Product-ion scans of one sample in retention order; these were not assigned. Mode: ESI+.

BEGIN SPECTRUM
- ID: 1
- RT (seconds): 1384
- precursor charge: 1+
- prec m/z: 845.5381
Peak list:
660.6886 -> 100
787.8291 -> 82
786.7727 -> 45
785.6074 -> 30
268.1404 -> 27
541.4306 -> 24
801.5930 -> 23
705.1046 -> 22
185.9636 -> 19
184.0690 -> 17
266.7208 -> 15
651.6138 -> 14
760.3443 -> 13
269.1420 -> 13
END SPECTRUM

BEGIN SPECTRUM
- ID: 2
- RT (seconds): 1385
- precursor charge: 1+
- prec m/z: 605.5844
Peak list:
571.5374 -> 100
589.4183 -> 78
347.3212 -> 46
299.2263 -> 41
300.3286 -> 39
346.3172 -> 37
570.5047 -> 9
480.2984 -> 3
587.8398 -> 3
131.0938 -> 2
341.3626 -> 2
519.5806 -> 2
267.2772 -> 2
342.4041 -> 2
END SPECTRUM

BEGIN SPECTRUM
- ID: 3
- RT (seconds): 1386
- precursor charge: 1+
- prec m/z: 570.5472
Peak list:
272.2718 -> 100
225.1441 -> 52
570.5542 -> 48
273.2787 -> 43
254.2673 -> 22
226.1505 -> 17
328.3308 -> 15
299.2579 -> 15
135.0801 -> 11
300.2859 -> 11
255.2401 -> 9
329.3572 -> 8
149.0863 -> 8
137.0764 -> 6
END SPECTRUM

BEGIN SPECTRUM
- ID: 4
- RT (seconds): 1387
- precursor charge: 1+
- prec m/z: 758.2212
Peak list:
299.0627 -> 100
359.0296 -> 74
415.0380 -> 52
149.0453 -> 52
355.0711 -> 45
281.0519 -> 45
225.0437 -> 32
221.0851 -> 31
341.0188 -> 29
239.0958 -> 26
167.0560 -> 22
429.0901 -> 19
344.9775 -> 17
285.0106 -> 13
END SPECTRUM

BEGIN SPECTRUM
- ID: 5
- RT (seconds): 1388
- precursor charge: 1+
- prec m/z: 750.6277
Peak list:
183.9757 -> 100
184.9771 -> 26
185.9713 -> 11
511.4720 -> 1
END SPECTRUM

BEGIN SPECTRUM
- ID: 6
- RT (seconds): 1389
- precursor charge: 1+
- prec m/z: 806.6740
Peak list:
392.3206 -> 100
415.3569 -> 58
364.2214 -> 22
443.3514 -> 20
788.7024 -> 18
665.6578 -> 16
421.3346 -> 11
390.3778 -> 7
418.3295 -> 6
420.3226 -> 6
422.3935 -> 5
789.6915 -> 4
386.3163 -> 3
389.3678 -> 3
END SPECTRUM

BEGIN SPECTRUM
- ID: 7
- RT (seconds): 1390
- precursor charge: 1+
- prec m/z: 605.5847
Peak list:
588.4382 -> 100
570.5655 -> 98
299.2038 -> 79
346.2647 -> 68
479.2742 -> 12
265.2248 -> 9
569.5630 -> 6
267.3001 -> 6
438.2089 -> 4
247.1619 -> 4
480.2571 -> 3
300.2922 -> 3
345.2211 -> 3
586.4943 -> 3
END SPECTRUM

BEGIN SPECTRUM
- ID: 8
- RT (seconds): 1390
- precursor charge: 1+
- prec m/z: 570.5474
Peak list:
272.2532 -> 100
552.5720 -> 81
225.1489 -> 56
299.2382 -> 30
254.2411 -> 26
328.2958 -> 17
551.6625 -> 17
135.0381 -> 10
496.4849 -> 10
271.2792 -> 8
149.0358 -> 7
121.0967 -> 6
123.1580 -> 6
137.1551 -> 5
END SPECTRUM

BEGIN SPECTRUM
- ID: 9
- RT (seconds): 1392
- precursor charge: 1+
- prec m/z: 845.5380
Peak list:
787.7564 -> 100
761.7904 -> 56
660.4765 -> 46
268.1580 -> 45
785.6915 -> 43
704.8259 -> 42
788.5561 -> 38
786.4779 -> 31
760.6867 -> 23
543.2679 -> 22
703.6420 -> 22
430.3573 -> 20
813.3922 -> 20
770.7444 -> 19
END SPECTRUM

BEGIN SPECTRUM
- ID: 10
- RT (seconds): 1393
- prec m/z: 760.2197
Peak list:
299.0623 -> 100
184.0737 -> 95
149.0451 -> 54
301.0599 -> 53
359.0291 -> 49
417.0358 -> 48
281.0513 -> 42
361.0270 -> 40
300.0626 -> 37
355.0706 -> 34
357.0681 -> 34
221.0848 -> 33
415.0377 -> 31
360.0290 -> 30
END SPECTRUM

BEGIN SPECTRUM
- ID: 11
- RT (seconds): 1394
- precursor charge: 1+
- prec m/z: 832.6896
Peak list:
355.1393 -> 100
774.6503 -> 83
647.7072 -> 58
390.2421 -> 36
691.5787 -> 32
814.6713 -> 24
184.0884 -> 20
438.4260 -> 18
281.0439 -> 17
469.1677 -> 14
503.2333 -> 13
789.6096 -> 13
356.0462 -> 13
681.6809 -> 13
END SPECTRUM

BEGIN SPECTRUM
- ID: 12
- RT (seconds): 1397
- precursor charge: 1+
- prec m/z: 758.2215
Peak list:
299.0622 -> 100
359.0291 -> 70
149.0451 -> 52
415.0372 -> 49
281.0515 -> 44
355.0705 -> 41
221.0848 -> 29
225.0434 -> 29
341.0182 -> 29
239.0954 -> 25
167.0557 -> 21
429.0892 -> 18
344.9770 -> 17
285.0101 -> 11
END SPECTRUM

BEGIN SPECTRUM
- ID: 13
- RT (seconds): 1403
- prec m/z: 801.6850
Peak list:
183.9691 -> 100
697.3969 -> 66
723.4265 -> 12
783.6526 -> 7
184.9446 -> 3
698.1359 -> 2
660.6411 -> 2
675.4603 -> 1
661.3624 -> 1
END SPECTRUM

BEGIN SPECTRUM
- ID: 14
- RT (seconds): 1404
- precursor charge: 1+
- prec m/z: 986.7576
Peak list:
888.7793 -> 100
705.5806 -> 63
986.7604 -> 56
282.2094 -> 40
607.4915 -> 33
528.5117 -> 22
517.3594 -> 16
968.6948 -> 14
690.5128 -> 14
748.5408 -> 11
282.9276 -> 11
704.6439 -> 11
940.8824 -> 11
733.1544 -> 9
END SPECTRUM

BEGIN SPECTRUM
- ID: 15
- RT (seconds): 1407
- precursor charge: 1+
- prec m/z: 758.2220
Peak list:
299.0625 -> 100
359.0294 -> 76
149.0452 -> 56
415.0378 -> 53
355.0709 -> 47
281.0519 -> 46
221.0851 -> 33
225.0436 -> 33
341.0188 -> 31
239.0958 -> 29
167.0561 -> 22
429.0894 -> 19
344.9773 -> 17
285.0106 -> 13
END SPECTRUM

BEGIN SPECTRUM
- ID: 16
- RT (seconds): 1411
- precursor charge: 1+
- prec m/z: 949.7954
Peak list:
855.6184 -> 100
931.6854 -> 52
818.6573 -> 39
597.4629 -> 23
816.4817 -> 20
843.2510 -> 13
307.2926 -> 12
817.7079 -> 7
782.5997 -> 7
736.9343 -> 6
856.5963 -> 5
645.4261 -> 4
813.7943 -> 4
890.1907 -> 4
END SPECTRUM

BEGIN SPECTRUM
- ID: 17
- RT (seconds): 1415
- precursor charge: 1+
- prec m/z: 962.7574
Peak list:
681.6727 -> 100
583.6318 -> 20
709.6512 -> 11
493.6612 -> 11
599.4656 -> 10
945.5961 -> 7
611.7300 -> 7
904.0740 -> 7
703.1245 -> 7
844.6898 -> 7
795.5921 -> 6
705.8160 -> 5
367.0831 -> 5
680.6569 -> 5
END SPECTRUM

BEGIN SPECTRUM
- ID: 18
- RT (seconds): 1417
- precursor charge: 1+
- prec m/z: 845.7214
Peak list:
184.0736 -> 100
185.0769 -> 30
186.0779 -> 17
722.4626 -> 4
124.9994 -> 4
243.7904 -> 3
436.2088 -> 3
369.8461 -> 3
499.5521 -> 3
273.9371 -> 2
255.9336 -> 2
402.7911 -> 2
END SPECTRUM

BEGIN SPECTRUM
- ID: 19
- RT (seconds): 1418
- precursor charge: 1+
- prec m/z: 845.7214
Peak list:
184.0269 -> 100
185.0011 -> 76
761.7271 -> 45
656.4719 -> 36
828.5705 -> 34
836.9645 -> 33
660.7540 -> 32
827.7076 -> 32
816.3563 -> 26
587.3839 -> 25
543.8574 -> 25
186.0563 -> 24
630.6218 -> 21
786.8655 -> 18
END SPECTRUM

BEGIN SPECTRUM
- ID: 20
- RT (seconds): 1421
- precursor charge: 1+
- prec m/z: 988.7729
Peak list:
308.3370 -> 100
592.6771 -> 81
681.6040 -> 69
591.7036 -> 66
583.6325 -> 57
707.5747 -> 54
890.8544 -> 54
530.7471 -> 35
597.9303 -> 24
971.0142 -> 23
733.6769 -> 18
748.6769 -> 16
679.4496 -> 14
593.5856 -> 13
END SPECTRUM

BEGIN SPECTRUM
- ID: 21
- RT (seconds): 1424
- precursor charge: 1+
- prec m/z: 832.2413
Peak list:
355.0710 -> 100
299.0627 -> 56
221.0851 -> 35
149.0453 -> 35
359.0296 -> 33
239.0958 -> 32
285.0106 -> 29
281.0520 -> 26
415.0380 -> 25
225.0437 -> 24
167.0560 -> 13
341.0189 -> 13
344.9775 -> 11
400.9861 -> 10
END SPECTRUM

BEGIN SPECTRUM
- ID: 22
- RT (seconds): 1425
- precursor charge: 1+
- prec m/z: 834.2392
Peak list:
355.0704 -> 100
357.0683 -> 62
299.0619 -> 59
149.0450 -> 50
221.0847 -> 45
356.0709 -> 43
239.0953 -> 39
225.0435 -> 31
281.0510 -> 28
359.0290 -> 26
285.0103 -> 25
301.0594 -> 25
300.0627 -> 22
167.0556 -> 19
END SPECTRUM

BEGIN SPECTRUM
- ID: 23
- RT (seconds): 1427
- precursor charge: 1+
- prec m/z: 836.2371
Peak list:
652.6012 -> 100
357.0688 -> 85
355.0706 -> 50
356.0716 -> 46
299.0621 -> 45
301.0602 -> 44
149.0451 -> 43
776.5933 -> 41
358.0687 -> 37
221.0850 -> 29
239.0955 -> 29
225.0436 -> 24
300.0627 -> 24
417.0364 -> 22
END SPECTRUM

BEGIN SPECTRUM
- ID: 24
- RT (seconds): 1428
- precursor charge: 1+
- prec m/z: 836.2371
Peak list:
776.5786 -> 100
357.0348 -> 88
356.0866 -> 54
777.6234 -> 51
355.0786 -> 39
358.0505 -> 39
359.0681 -> 30
283.0016 -> 20
507.1343 -> 16
281.1059 -> 16
269.0390 -> 12
282.0123 -> 11
505.1337 -> 10
431.1534 -> 9
END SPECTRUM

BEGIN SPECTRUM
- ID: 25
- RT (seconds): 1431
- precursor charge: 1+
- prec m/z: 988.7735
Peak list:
282.2849 -> 100
890.7929 -> 87
707.4390 -> 78
609.4470 -> 65
970.9011 -> 60
310.3062 -> 57
679.3801 -> 41
551.5161 -> 39
625.6780 -> 38
592.4136 -> 31
942.5511 -> 29
591.4559 -> 29
670.5359 -> 26
516.3625 -> 24
END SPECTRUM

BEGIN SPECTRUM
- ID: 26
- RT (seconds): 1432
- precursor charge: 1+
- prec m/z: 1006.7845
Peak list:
282.2723 -> 100
627.7777 -> 20
725.4011 -> 16
310.1830 -> 15
661.2657 -> 10
879.4694 -> 7
428.2000 -> 7
599.1068 -> 6
587.3291 -> 6
402.1337 -> 5
671.4894 -> 5
948.5900 -> 5
724.5320 -> 4
839.5560 -> 4
END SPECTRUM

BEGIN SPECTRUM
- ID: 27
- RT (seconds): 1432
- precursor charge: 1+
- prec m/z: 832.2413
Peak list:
355.0707 -> 100
299.0623 -> 52
221.0849 -> 33
359.0293 -> 31
149.0452 -> 30
239.0956 -> 28
415.0374 -> 25
285.0104 -> 23
281.0517 -> 22
225.0434 -> 20
341.0182 -> 12
167.0558 -> 11
344.9775 -> 10
184.0738 -> 10
END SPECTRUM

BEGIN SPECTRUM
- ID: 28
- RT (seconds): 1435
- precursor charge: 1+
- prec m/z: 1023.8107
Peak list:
741.7440 -> 100
585.8366 -> 81
587.0164 -> 59
283.2902 -> 51
749.7209 -> 50
614.6528 -> 48
561.7703 -> 46
282.1896 -> 38
909.7051 -> 31
415.3548 -> 30
953.6959 -> 25
606.4388 -> 21
785.7952 -> 21
462.3879 -> 18
END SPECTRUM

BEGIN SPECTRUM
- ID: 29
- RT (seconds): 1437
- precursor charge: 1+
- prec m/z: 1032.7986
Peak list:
308.2673 -> 100
627.7042 -> 49
934.9018 -> 41
406.3301 -> 28
999.7805 -> 17
725.5809 -> 16
345.2030 -> 8
310.3860 -> 8
643.6104 -> 8
820.5419 -> 7
939.5018 -> 6
724.7617 -> 6
719.7465 -> 6
766.5948 -> 6
END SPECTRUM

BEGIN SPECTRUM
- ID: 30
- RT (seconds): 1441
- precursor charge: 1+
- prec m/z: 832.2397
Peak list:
355.0711 -> 100
184.0739 -> 86
299.0626 -> 52
221.0850 -> 34
149.0453 -> 32
239.0958 -> 31
359.0295 -> 30
415.0378 -> 26
281.0520 -> 23
285.0105 -> 19
225.0437 -> 19
185.0774 -> 13
167.0560 -> 12
341.0185 -> 12
END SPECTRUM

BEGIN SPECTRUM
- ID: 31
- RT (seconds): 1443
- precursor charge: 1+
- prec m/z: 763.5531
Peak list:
184.0232 -> 100
283.0308 -> 54
506.1888 -> 45
578.5626 -> 37
282.1104 -> 36
283.9816 -> 36
507.1642 -> 33
745.4485 -> 24
432.4222 -> 23
508.2032 -> 23
430.1300 -> 21
430.9881 -> 20
184.9308 -> 18
746.3889 -> 17
END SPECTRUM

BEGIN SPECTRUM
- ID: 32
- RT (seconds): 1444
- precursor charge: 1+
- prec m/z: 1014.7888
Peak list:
733.6249 -> 100
916.8743 -> 84
732.8170 -> 57
852.7576 -> 53
282.2565 -> 53
705.5109 -> 47
851.7830 -> 41
635.6249 -> 31
556.4435 -> 29
607.7561 -> 20
310.3008 -> 19
996.7927 -> 15
402.3220 -> 12
403.3380 -> 12
END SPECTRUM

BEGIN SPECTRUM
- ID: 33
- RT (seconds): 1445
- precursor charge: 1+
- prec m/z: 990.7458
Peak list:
709.6264 -> 100
282.3026 -> 97
972.6655 -> 75
651.5203 -> 39
611.2558 -> 38
849.9666 -> 30
691.6494 -> 30
930.7331 -> 29
656.5146 -> 26
519.6093 -> 24
310.2718 -> 22
805.5335 -> 20
903.9458 -> 20
227.1928 -> 17
END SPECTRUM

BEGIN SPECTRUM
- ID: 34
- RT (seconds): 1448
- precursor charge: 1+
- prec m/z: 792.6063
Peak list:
612.6279 -> 100
613.6036 -> 93
262.1850 -> 71
631.5925 -> 47
630.6138 -> 37
263.2556 -> 24
615.6680 -> 23
264.2350 -> 18
614.6531 -> 16
705.5956 -> 15
184.0958 -> 13
265.3011 -> 12
775.7902 -> 10
652.8901 -> 9
END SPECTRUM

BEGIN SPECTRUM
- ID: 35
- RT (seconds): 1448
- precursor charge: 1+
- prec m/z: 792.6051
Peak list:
262.2534 -> 100
184.0737 -> 98
264.2690 -> 42
185.0772 -> 25
186.0778 -> 17
250.2531 -> 11
280.2637 -> 9
368.3892 -> 7
630.6225 -> 6
612.6080 -> 6
136.1403 -> 5
717.5602 -> 5
102.1273 -> 5
221.9164 -> 4
END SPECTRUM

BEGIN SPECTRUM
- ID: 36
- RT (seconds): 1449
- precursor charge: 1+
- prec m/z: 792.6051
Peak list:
612.6000 -> 100
630.6238 -> 41
184.0555 -> 39
262.2410 -> 37
607.6871 -> 22
614.6967 -> 19
264.2573 -> 14
493.3618 -> 10
185.0594 -> 8
774.6977 -> 7
705.7194 -> 6
773.7583 -> 5
186.1233 -> 4
668.7747 -> 3
END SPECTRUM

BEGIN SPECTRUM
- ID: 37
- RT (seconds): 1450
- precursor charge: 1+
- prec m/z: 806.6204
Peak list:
626.7683 -> 100
264.2761 -> 59
644.7342 -> 41
184.1553 -> 25
788.7780 -> 16
186.0645 -> 12
278.2607 -> 11
628.7774 -> 10
763.6006 -> 10
625.8515 -> 8
185.0981 -> 7
639.5662 -> 7
390.8988 -> 6
339.2277 -> 6
END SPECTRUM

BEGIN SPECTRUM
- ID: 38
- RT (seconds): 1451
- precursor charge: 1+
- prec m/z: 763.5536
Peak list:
183.9557 -> 100
281.1313 -> 69
283.0699 -> 66
745.8475 -> 54
506.2028 -> 54
284.0479 -> 51
596.4462 -> 44
281.9925 -> 43
706.5535 -> 39
432.0856 -> 38
431.2437 -> 36
578.8801 -> 30
394.2085 -> 28
235.0262 -> 27
END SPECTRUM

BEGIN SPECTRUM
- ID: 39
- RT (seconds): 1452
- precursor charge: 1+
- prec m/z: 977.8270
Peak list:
505.5013 -> 100
959.3777 -> 77
932.3935 -> 68
626.5424 -> 65
310.1810 -> 59
942.9164 -> 50
671.6091 -> 48
441.2673 -> 44
309.3383 -> 43
537.4808 -> 38
884.4202 -> 36
918.1149 -> 33
811.7791 -> 27
481.3598 -> 24
END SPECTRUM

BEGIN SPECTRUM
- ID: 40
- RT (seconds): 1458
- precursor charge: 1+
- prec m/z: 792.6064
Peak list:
607.5997 -> 100
705.5327 -> 89
605.5109 -> 58
606.8986 -> 50
612.6559 -> 47
668.7180 -> 44
716.0142 -> 42
773.6058 -> 29
689.5172 -> 29
186.0343 -> 25
734.5505 -> 22
183.9930 -> 21
404.4438 -> 20
600.8340 -> 20
END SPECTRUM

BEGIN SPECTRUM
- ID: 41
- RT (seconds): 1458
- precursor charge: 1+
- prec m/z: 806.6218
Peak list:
264.2692 -> 100
102.1279 -> 57
278.2853 -> 42
184.0740 -> 15
252.2686 -> 8
282.2790 -> 7
186.0778 -> 7
738.2596 -> 5
626.6245 -> 5
775.6484 -> 4
500.8536 -> 4
233.7457 -> 4
644.6310 -> 4
164.8865 -> 4
END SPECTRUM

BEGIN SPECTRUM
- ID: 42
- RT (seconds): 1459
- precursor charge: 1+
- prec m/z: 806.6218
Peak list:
626.6677 -> 100
644.7413 -> 25
278.3174 -> 25
628.8532 -> 20
763.7578 -> 19
665.7100 -> 11
614.6309 -> 5
184.0763 -> 5
184.9974 -> 3
621.6993 -> 3
721.9180 -> 3
625.2361 -> 2
650.5587 -> 2
639.5676 -> 2
END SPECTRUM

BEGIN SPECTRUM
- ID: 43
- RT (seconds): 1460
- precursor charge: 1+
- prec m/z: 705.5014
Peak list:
579.3997 -> 100
580.0468 -> 39
453.1970 -> 11
END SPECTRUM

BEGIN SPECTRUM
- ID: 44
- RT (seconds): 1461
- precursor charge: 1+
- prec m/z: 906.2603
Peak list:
355.0710 -> 100
359.0295 -> 97
299.0627 -> 61
221.0851 -> 50
149.0453 -> 47
239.0957 -> 47
225.0437 -> 46
341.0188 -> 36
285.0105 -> 32
429.0901 -> 28
281.0519 -> 25
415.0380 -> 21
167.0560 -> 18
400.9860 -> 13
END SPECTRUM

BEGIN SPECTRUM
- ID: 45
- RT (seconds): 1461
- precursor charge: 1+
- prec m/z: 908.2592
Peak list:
355.0709 -> 100
359.0294 -> 95
149.0453 -> 67
299.0625 -> 64
221.0849 -> 64
357.0690 -> 61
225.0437 -> 60
239.0956 -> 51
361.0272 -> 49
356.0720 -> 45
360.0304 -> 42
285.0103 -> 33
167.0559 -> 31
341.0182 -> 30
END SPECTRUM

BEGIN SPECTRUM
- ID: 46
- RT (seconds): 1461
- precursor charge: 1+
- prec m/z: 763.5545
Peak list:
622.7026 -> 100
184.1054 -> 65
284.0047 -> 60
578.7200 -> 42
283.0127 -> 42
507.6131 -> 41
432.1223 -> 31
621.5707 -> 27
746.5355 -> 27
745.8577 -> 27
281.0768 -> 27
640.2589 -> 23
620.6736 -> 20
504.2482 -> 19
END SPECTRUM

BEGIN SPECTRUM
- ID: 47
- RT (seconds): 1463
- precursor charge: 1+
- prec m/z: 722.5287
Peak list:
596.3786 -> 100
595.4363 -> 53
582.3828 -> 38
705.4897 -> 34
581.4238 -> 31
704.5723 -> 15
594.3365 -> 14
691.4932 -> 13
580.3677 -> 13
282.1954 -> 9
684.6647 -> 7
455.3802 -> 7
441.1552 -> 7
639.5612 -> 7
END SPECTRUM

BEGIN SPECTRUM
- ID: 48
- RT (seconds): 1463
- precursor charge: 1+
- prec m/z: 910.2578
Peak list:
361.0276 -> 100
357.0683 -> 96
149.0452 -> 90
225.0432 -> 74
221.0850 -> 73
355.0706 -> 71
359.0291 -> 67
299.0623 -> 60
239.0955 -> 59
360.0301 -> 58
356.0719 -> 56
301.0603 -> 55
362.0251 -> 44
285.0101 -> 43
END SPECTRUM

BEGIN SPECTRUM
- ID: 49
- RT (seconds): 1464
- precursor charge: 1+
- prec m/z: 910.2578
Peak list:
431.0522 -> 100
433.0273 -> 47
430.0996 -> 47
432.1003 -> 44
357.0804 -> 38
429.0434 -> 35
355.0042 -> 24
342.9740 -> 21
341.0387 -> 17
356.0780 -> 17
342.0550 -> 14
358.0450 -> 13
359.0826 -> 11
283.0412 -> 10
END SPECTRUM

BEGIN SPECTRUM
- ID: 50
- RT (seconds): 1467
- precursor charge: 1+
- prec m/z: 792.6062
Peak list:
607.5945 -> 100
630.6368 -> 67
606.6169 -> 49
774.8609 -> 42
705.5950 -> 41
734.7157 -> 29
283.2723 -> 24
668.6008 -> 22
183.9585 -> 17
350.2506 -> 16
763.2205 -> 15
262.2884 -> 14
317.2248 -> 13
516.5128 -> 12
END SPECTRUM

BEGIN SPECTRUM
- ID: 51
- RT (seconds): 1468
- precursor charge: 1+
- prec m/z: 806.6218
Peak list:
102.1279 -> 100
184.0740 -> 75
185.0781 -> 21
186.0787 -> 17
262.2545 -> 15
473.3682 -> 7
463.2401 -> 5
345.8995 -> 5
780.6899 -> 5
719.1394 -> 5
665.0185 -> 5
777.8475 -> 4
531.2922 -> 4
634.1201 -> 4
END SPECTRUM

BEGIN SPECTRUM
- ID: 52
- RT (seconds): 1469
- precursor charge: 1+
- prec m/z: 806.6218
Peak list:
184.0403 -> 100
626.7592 -> 56
682.7389 -> 54
185.0122 -> 40
681.7454 -> 37
644.6441 -> 32
626.1182 -> 28
628.7378 -> 19
763.6581 -> 18
415.3708 -> 14
789.6680 -> 13
681.0230 -> 10
787.5457 -> 10
186.1397 -> 9
END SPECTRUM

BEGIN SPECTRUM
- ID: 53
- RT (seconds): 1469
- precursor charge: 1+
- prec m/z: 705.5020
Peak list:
579.4247 -> 100
580.0671 -> 49
453.2484 -> 15
327.2132 -> 1
END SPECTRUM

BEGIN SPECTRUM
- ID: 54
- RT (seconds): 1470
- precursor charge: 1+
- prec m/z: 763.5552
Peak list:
184.0801 -> 100
508.1049 -> 96
391.4427 -> 83
281.0403 -> 71
622.6583 -> 55
432.0954 -> 51
746.1211 -> 49
343.0290 -> 49
578.6098 -> 49
597.3027 -> 46
282.0503 -> 45
418.0112 -> 39
506.2549 -> 36
620.7720 -> 36
END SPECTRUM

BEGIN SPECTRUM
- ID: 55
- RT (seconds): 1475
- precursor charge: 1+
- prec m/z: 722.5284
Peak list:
596.3945 -> 100
595.4076 -> 72
581.3820 -> 47
582.4196 -> 42
594.2906 -> 21
455.1363 -> 16
704.7029 -> 15
580.4008 -> 14
705.6449 -> 13
662.6697 -> 11
468.3300 -> 7
555.4216 -> 6
680.1754 -> 5
691.5773 -> 5
END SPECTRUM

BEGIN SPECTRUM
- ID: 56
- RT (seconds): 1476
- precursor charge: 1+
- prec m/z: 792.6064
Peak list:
705.4598 -> 100
184.0226 -> 88
782.9904 -> 32
775.2298 -> 32
607.7722 -> 31
553.5312 -> 28
185.1324 -> 22
296.3299 -> 22
657.4693 -> 22
773.7153 -> 20
264.2764 -> 18
651.4581 -> 18
630.6052 -> 18
193.1667 -> 17
END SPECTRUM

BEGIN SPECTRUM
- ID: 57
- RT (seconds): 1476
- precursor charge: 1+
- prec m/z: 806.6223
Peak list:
665.7095 -> 100
664.9623 -> 30
633.8872 -> 26
663.6868 -> 25
428.0095 -> 25
682.6769 -> 22
626.7043 -> 19
231.0114 -> 13
615.7626 -> 13
395.2700 -> 12
479.1045 -> 12
184.0509 -> 12
485.3284 -> 11
788.8553 -> 11
END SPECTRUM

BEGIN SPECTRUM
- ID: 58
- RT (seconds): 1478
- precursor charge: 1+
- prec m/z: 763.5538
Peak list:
367.0856 -> 100
654.3225 -> 77
505.1596 -> 52
430.2585 -> 51
745.6251 -> 48
184.0661 -> 43
705.4175 -> 42
612.0367 -> 39
461.4233 -> 35
578.9850 -> 35
578.3459 -> 32
432.2013 -> 32
267.1930 -> 30
283.1187 -> 29
END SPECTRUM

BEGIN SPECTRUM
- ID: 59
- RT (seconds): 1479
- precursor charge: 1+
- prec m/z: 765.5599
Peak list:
706.4854 -> 100
624.4468 -> 19
747.9136 -> 19
627.3781 -> 19
620.4727 -> 11
692.4261 -> 10
201.1290 -> 10
345.3133 -> 10
748.5528 -> 9
221.2041 -> 9
598.4275 -> 9
180.1659 -> 8
641.8658 -> 8
433.3536 -> 8
END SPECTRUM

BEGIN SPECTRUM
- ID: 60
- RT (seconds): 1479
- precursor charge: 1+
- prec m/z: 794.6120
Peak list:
264.2689 -> 100
282.2800 -> 12
252.2684 -> 11
184.0731 -> 5
368.3874 -> 4
616.6339 -> 4
342.9966 -> 2
415.1538 -> 2
747.3329 -> 2
533.8393 -> 2
783.8134 -> 2
614.6159 -> 2
661.4075 -> 2
483.4083 -> 2
END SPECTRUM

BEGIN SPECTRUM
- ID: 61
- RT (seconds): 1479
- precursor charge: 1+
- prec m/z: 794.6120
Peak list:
614.6317 -> 100
264.2106 -> 67
632.6281 -> 45
616.6738 -> 17
613.8831 -> 11
706.3646 -> 5
602.5573 -> 5
764.6636 -> 4
368.3983 -> 2
292.3088 -> 2
776.9987 -> 2
282.2776 -> 2
707.5544 -> 2
751.5033 -> 1
END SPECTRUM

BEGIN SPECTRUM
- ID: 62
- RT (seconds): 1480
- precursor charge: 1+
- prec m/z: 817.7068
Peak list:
183.9951 -> 100
799.6813 -> 23
185.0010 -> 22
798.6132 -> 8
185.9448 -> 8
END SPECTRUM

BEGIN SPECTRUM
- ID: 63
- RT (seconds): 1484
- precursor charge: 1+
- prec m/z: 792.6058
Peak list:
607.4878 -> 100
705.5529 -> 57
527.2814 -> 31
689.4900 -> 23
674.9573 -> 19
614.7206 -> 18
706.2701 -> 18
563.1650 -> 16
774.5380 -> 15
525.3617 -> 13
612.3926 -> 10
539.2977 -> 9
184.0675 -> 9
249.0764 -> 8
END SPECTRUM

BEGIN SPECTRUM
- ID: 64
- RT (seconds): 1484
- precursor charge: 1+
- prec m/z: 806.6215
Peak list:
702.4882 -> 100
665.7645 -> 86
701.5720 -> 46
736.1572 -> 39
700.6658 -> 36
664.8519 -> 36
663.7320 -> 32
728.4895 -> 26
543.4411 -> 25
301.2886 -> 23
788.7997 -> 23
184.0616 -> 22
746.6111 -> 21
618.3546 -> 20
END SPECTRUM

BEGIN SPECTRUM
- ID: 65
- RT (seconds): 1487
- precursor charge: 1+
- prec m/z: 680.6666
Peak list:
622.5507 -> 100
604.6288 -> 73
662.6505 -> 71
644.7218 -> 51
663.4710 -> 44
624.4514 -> 23
514.5299 -> 20
227.1721 -> 19
201.0725 -> 17
326.1183 -> 16
513.5908 -> 15
560.5311 -> 15
593.4858 -> 14
602.6024 -> 13
END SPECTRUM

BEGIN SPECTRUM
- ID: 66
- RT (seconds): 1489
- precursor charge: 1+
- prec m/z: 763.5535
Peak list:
433.2063 -> 100
720.8337 -> 96
746.3806 -> 95
355.1716 -> 79
701.7393 -> 74
706.8544 -> 73
511.5239 -> 69
548.2869 -> 61
508.4659 -> 55
705.6931 -> 48
680.7536 -> 47
269.0601 -> 46
357.1438 -> 44
282.1099 -> 39
END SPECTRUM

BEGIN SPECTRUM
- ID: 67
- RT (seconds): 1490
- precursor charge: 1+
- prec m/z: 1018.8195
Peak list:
310.2584 -> 100
709.5220 -> 92
611.6750 -> 36
627.6041 -> 9
920.9247 -> 8
1001.5995 -> 6
867.1227 -> 6
710.8755 -> 5
490.3260 -> 5
1000.7997 -> 5
987.4470 -> 5
517.5428 -> 5
593.7298 -> 5
718.4163 -> 4
END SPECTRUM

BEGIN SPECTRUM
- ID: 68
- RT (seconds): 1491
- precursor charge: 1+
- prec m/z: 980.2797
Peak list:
299.0624 -> 100
359.0292 -> 95
355.0709 -> 81
149.0453 -> 58
221.0849 -> 55
225.0434 -> 50
239.0956 -> 47
281.0518 -> 38
341.0189 -> 36
415.0378 -> 34
285.0102 -> 28
167.0560 -> 23
429.0894 -> 22
344.9771 -> 17
END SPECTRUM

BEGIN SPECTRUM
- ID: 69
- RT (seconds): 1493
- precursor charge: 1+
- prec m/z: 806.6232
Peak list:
702.4240 -> 100
701.5740 -> 30
665.5638 -> 20
700.6237 -> 17
789.6483 -> 17
788.7901 -> 16
682.7400 -> 15
173.1762 -> 9
719.4057 -> 8
621.5742 -> 8
184.0609 -> 8
428.3427 -> 7
663.7032 -> 7
580.4427 -> 6
END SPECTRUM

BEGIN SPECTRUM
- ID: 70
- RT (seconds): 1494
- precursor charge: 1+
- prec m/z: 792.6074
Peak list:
607.6153 -> 100
774.8519 -> 45
668.7299 -> 33
705.4884 -> 31
651.7280 -> 23
184.0406 -> 22
407.1757 -> 19
669.5555 -> 15
659.5830 -> 15
762.5953 -> 14
606.5409 -> 13
406.2785 -> 12
459.4852 -> 12
263.1545 -> 12
END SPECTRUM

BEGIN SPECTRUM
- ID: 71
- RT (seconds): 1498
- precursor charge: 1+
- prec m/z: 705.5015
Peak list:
579.3619 -> 100
705.5030 -> 91
453.2206 -> 57
327.0794 -> 18
END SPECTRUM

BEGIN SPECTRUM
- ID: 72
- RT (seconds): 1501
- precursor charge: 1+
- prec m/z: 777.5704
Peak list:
592.5993 -> 100
591.5046 -> 77
405.1470 -> 76
760.3922 -> 67
515.6769 -> 58
392.3484 -> 53
250.1357 -> 50
329.3035 -> 49
503.3100 -> 46
662.7642 -> 46
679.7231 -> 44
209.1348 -> 42
759.7680 -> 41
630.3683 -> 40
END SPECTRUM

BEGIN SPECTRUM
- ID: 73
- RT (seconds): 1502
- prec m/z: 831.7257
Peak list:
184.0014 -> 100
813.7264 -> 17
185.0117 -> 17
354.9990 -> 9
185.9831 -> 4
812.6065 -> 4
280.9809 -> 3
503.1659 -> 1
831.7283 -> 1
429.1479 -> 1
341.0789 -> 1
END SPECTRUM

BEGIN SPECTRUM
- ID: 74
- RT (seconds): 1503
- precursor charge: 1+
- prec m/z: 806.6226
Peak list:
183.9990 -> 100
184.9808 -> 13
719.5535 -> 4
788.6010 -> 4
186.0256 -> 4
235.1504 -> 3
320.2279 -> 3
770.7687 -> 3
789.6514 -> 3
657.4244 -> 3
621.7899 -> 3
309.0078 -> 2
517.4954 -> 2
640.5026 -> 2
END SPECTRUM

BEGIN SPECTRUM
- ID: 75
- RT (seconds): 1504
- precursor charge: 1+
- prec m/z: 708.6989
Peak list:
582.4689 -> 100
581.3738 -> 39
690.7197 -> 31
422.0568 -> 20
596.3610 -> 17
603.7597 -> 14
579.4448 -> 13
561.3830 -> 12
691.5446 -> 10
576.7425 -> 9
144.9748 -> 9
588.5340 -> 9
610.6255 -> 9
543.7106 -> 8
END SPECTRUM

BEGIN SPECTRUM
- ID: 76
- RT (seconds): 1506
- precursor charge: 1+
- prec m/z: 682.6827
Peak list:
383.3020 -> 100
664.5875 -> 98
665.4158 -> 72
624.7501 -> 55
557.3288 -> 43
311.2526 -> 39
514.5109 -> 34
516.4725 -> 33
579.3716 -> 32
396.3391 -> 31
437.4205 -> 19
249.1605 -> 19
404.3703 -> 18
563.6392 -> 17
END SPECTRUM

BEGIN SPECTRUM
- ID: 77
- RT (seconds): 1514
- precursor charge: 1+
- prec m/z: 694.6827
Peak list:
677.5934 -> 100
676.5903 -> 80
694.6846 -> 77
618.7562 -> 52
527.6112 -> 48
636.5417 -> 42
559.4597 -> 22
528.5593 -> 20
234.8991 -> 19
187.1097 -> 19
607.3947 -> 16
663.4816 -> 16
233.2001 -> 15
461.3120 -> 14
END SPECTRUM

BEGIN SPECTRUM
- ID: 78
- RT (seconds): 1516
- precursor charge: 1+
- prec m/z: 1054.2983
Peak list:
355.0710 -> 100
299.0625 -> 81
359.0295 -> 64
149.0452 -> 56
239.0956 -> 55
221.0850 -> 53
225.0436 -> 50
281.0518 -> 34
285.0106 -> 34
415.0384 -> 30
341.0189 -> 27
167.0559 -> 23
344.9778 -> 17
429.0906 -> 12
END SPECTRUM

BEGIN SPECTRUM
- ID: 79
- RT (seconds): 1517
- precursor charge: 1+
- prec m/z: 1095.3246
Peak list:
363.9000 -> 100
785.7375 -> 76
627.5783 -> 70
402.0895 -> 68
926.6568 -> 47
468.3371 -> 38
393.3373 -> 36
513.3624 -> 35
297.3294 -> 34
430.3531 -> 27
607.4352 -> 27
463.2015 -> 25
428.2844 -> 25
656.2468 -> 21
END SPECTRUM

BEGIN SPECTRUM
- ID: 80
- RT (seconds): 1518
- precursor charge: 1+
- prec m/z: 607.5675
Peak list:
267.1617 -> 100
607.5585 -> 63
249.1873 -> 22
137.0452 -> 11
151.0119 -> 9
551.3625 -> 6
325.2907 -> 6
165.1961 -> 6
323.2701 -> 4
179.1013 -> 4
193.1792 -> 4
285.2581 -> 3
153.1808 -> 2
341.2814 -> 2
END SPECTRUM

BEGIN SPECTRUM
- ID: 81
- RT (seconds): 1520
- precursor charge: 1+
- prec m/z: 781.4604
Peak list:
407.3197 -> 100
389.3860 -> 47
339.9180 -> 18
764.2795 -> 18
763.1534 -> 6
406.1667 -> 4
291.2360 -> 3
762.0640 -> 2
614.2571 -> 2
263.2842 -> 2
248.8416 -> 2
233.1726 -> 2
388.3545 -> 2
363.2183 -> 2
END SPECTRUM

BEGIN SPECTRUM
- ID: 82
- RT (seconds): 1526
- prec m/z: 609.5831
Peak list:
591.6281 -> 100
268.3001 -> 72
269.3040 -> 54
355.0705 -> 47
609.5820 -> 42
341.3625 -> 17
286.3129 -> 16
287.3134 -> 14
340.3566 -> 14
221.0838 -> 11
239.0949 -> 11
415.0389 -> 7
528.7359 -> 5
95.0854 -> 5
END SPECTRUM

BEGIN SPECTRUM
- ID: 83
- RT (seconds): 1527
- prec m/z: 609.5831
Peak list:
591.6670 -> 100
268.2862 -> 26
355.0944 -> 24
590.6075 -> 21
269.2980 -> 14
609.5856 -> 9
286.3291 -> 6
340.3870 -> 4
339.3459 -> 3
592.7049 -> 3
553.2898 -> 3
287.3508 -> 2
267.1297 -> 2
371.2514 -> 1
END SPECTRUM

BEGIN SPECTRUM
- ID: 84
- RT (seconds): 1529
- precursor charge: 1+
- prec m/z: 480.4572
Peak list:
480.4573 -> 100
479.4451 -> 17
480.3697 -> 4
480.5162 -> 2
480.5435 -> 2
END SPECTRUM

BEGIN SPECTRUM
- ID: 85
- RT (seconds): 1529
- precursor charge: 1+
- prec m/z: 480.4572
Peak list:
463.4453 -> 100
446.4070 -> 54
173.8887 -> 49
204.0751 -> 48
462.0188 -> 43
END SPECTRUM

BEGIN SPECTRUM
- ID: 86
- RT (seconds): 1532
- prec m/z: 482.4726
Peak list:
482.4731 -> 100
133.0856 -> 1
283.1748 -> 1
END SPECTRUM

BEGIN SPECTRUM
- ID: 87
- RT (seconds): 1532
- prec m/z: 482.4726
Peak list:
482.4656 -> 100
465.3132 -> 11
283.1636 -> 7
464.4885 -> 3
463.7197 -> 1
END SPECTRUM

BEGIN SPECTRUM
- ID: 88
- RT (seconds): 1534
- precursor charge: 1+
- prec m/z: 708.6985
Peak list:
582.3444 -> 100
691.3570 -> 75
632.7011 -> 54
650.5505 -> 32
581.3927 -> 23
596.4503 -> 16
646.7032 -> 16
503.3774 -> 14
595.4773 -> 14
231.1025 -> 13
209.0790 -> 12
626.7605 -> 12
505.5969 -> 11
187.1062 -> 10
END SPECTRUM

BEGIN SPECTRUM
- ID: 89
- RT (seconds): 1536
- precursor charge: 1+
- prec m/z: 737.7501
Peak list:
702.5226 -> 100
570.6770 -> 43
719.7919 -> 35
574.3297 -> 32
539.2895 -> 25
720.6083 -> 21
261.0612 -> 19
572.4977 -> 18
573.2266 -> 17
611.7361 -> 17
565.1908 -> 17
703.4630 -> 16
435.1141 -> 16
217.0314 -> 15
END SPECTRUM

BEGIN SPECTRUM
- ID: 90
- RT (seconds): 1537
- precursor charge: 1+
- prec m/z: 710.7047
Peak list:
543.7681 -> 100
577.5804 -> 87
634.8154 -> 66
693.8849 -> 50
573.7497 -> 49
623.5992 -> 39
325.3914 -> 33
597.4559 -> 33
301.2914 -> 30
692.6406 -> 30
549.4859 -> 27
454.3527 -> 27
544.4763 -> 25
583.3717 -> 23
END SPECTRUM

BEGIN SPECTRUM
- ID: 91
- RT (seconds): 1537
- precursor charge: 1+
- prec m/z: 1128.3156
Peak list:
355.0707 -> 100
299.0623 -> 86
149.0453 -> 81
359.0289 -> 79
221.0848 -> 72
225.0434 -> 67
239.0950 -> 62
356.0718 -> 46
360.0291 -> 42
281.0516 -> 35
415.0363 -> 33
285.0101 -> 32
300.0635 -> 31
341.0194 -> 29
END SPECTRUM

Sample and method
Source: Homo sapiens
Acquired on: LTQ Orbitrap Velos
Sample: strain: HEK293T-ACE2; treatment: SARS-CoV-2 infection (USA-WA1/2020); material: cells
Data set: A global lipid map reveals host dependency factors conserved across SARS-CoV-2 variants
